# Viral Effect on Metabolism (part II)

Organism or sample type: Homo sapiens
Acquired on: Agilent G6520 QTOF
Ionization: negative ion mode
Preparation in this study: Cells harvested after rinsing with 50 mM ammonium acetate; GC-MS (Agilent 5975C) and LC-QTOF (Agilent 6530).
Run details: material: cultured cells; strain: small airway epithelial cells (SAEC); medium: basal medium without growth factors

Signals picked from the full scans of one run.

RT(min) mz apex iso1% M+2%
19.34 624.404 1.1e3 - -
19.34 259.923 7.9e2 - -
19.36 210.919 1.6e3 - -
19.38 312.987 8.7e2 - -
19.39 583.344 1.3e3 - -
19.39 418.243 8.4e2 - -
19.39 360.966 7.6e2 - -
19.41 360.971 9.1e2 - -
19.43 310.901 1.4e3 - -
19.43 396.863 1.1e3 - -
19.44 477.325 1.1e3 - -
19.48 475.300 1.1e3 - -
19.49 275.106 1.1e3 - -
19.49 271.080 8.0e2 - -
19.51 112.985 8.0e2 - -
19.53 198.954 1.3e3 - -
19.53 392.243 7.8e2 - -
19.54 461.287 1.6e3 - -
19.54 830.100 1.3e3 42 -
19.54 117.000 9.9e2 - -
19.54 352.853 8.6e2 - -
19.56 214.914 8.3e2 - -
19.58 442.016 1.0e3 - -
19.58 624.409 8.8e2 - -
19.58 415.283 7.5e2 - -
19.59 592.328 8.6e2 - -
19.63 186.985 1.2e3 - -
19.64 414.253 1.1e3 - -
19.64 312.989 8.0e2 - -
19.64 359.200 7.6e2 - -
19.66 257.924 1.3e3 - -
19.66 337.233 8.8e2 - -
19.66 418.254 8.3e2 - -
19.66 776.105 8.3e2 - -
19.66 499.277 8.2e2 - -
19.68 205.052 8.7e2 - -
19.68 387.550 7.8e2 - -
19.68 375.177 7.5e2 - -
19.71 487.283 1.1e3 - -
19.71 608.389 8.1e2 - -
19.73 259.921 9.6e2 - -
19.73 270.882 8.9e2 - -
19.73 492.331 8.5e2 - -
19.74 234.922 1.3e3 - -
19.76 260.918 1.0e3 - -
19.78 198.955 1.3e3 - -
19.79 210.921 1.4e3 - -
19.79 463.294 1.3e3 - -
19.79 297.202 1.1e3 - -
19.79 352.858 7.6e2 - -
19.81 176.929 1.2e3 - -
19.83 475.297 8.9e2 - -
19.84 591.335 1.3e3 - -
19.84 278.154 8.8e2 - -
19.84 232.176 7.4e2 - -
19.86 583.342 1.2e3 - -
19.86 209.068 1.2e3 - -
19.86 352.853 8.0e2 - -
19.86 460.305 7.7e2 - -
19.88 489.290 1.2e3 - -
19.88 592.330 8.2e2 - -
19.88 414.250 7.9e2 - -
19.91 448.274 1.2e3 - -
19.91 432.264 1.2e3 - -
19.91 263.038 1.1e3 - -
19.91 192.069 1.1e3 - -
19.91 259.923 1.0e3 - -
19.91 445.290 7.5e2 - -
19.93 489.285 1.2e3 - -
19.93 474.290 7.7e2 - -
19.94 450.312 1.6e3 - -
19.94 475.300 1.2e3 - -
19.94 176.976 1.1e3 - -
19.94 312.986 9.1e2 - -
19.94 446.280 7.7e2 - -
19.96 565.323 1.1e3 - -
19.98 347.212 1.2e3 - -
19.98 515.277 7.5e2 - -
19.99 186.982 1.4e3 - -
19.99 389.270 9.2e2 - -
20.03 288.914 8.2e2 - -
20.03 255.024 7.5e2 - -
20.04 610.350 7.5e2 - -
20.04 271.025 7.4e2 - -
20.06 461.283 1.2e3 - -
20.06 188.939 8.9e2 - -
20.08 325.019 1.2e3 - -
20.08 436.283 9.0e2 - -
20.11 460.314 7.5e2 - -
20.13 599.378 1.5e3 - -
20.13 448.270 1.2e3 - -
20.13 490.303 7.8e2 - -
20.14 259.919 1.2e3 - -
20.14 609.356 1.1e3 - -
20.14 1034.990 9.3e2 - -
20.14 330.992 8.2e2 - -
20.16 297.202 1.1e3 - -
20.16 624.407 9.9e2 - -
20.16 253.217 8.9e2 - -
20.16 418.248 8.7e2 - -
